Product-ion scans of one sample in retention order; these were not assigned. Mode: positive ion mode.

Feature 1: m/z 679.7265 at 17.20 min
mass: [264.709, 301.022, 327.022, 425.120, 582.303, 596.289, 608.022, 637.163, 663.321, 677.326]
height: [0.52, 0.68, 0.52, 0.83, 0.45, 0.44, 0.77, 0.45, 0.54, 1.00]

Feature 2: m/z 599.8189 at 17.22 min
mass: [280.959, 300.959, 328.053, 347.022, 371.152, 415.043, 552.242, 578.241, 581.457, 583.420]
height: [0.31, 0.34, 0.46, 0.34, 0.46, 1.00, 0.46, 0.44, 0.31, 0.32]

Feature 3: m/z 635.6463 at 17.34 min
mass: [259.116, 294.022, 448.962, 488.499, 579.023, 593.459, 613.955, 618.187, 618.367, 633.342]
height: [0.41, 0.47, 0.62, 0.44, 1.00, 0.40, 0.81, 0.34, 0.96, 0.60]

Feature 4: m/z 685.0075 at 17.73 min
mass: [282.184, 429.803, 630.610, 648.491, 649.476, 649.717, 666.663, 667.110, 667.628]
height: [0.05, 0.02, 0.03, 0.12, 0.03, 0.04, 1.00, 0.02, 0.47]

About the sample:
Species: Fungi
Instrument: amaZon X
Preparation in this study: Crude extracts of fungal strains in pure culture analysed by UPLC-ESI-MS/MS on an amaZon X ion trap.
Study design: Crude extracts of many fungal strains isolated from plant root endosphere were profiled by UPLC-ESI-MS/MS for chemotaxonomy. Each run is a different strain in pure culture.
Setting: root endosphere isolate
Method: UPLC-ESI-MS/MS, amaZon X
Material: crude extract of pure fungal culture
Data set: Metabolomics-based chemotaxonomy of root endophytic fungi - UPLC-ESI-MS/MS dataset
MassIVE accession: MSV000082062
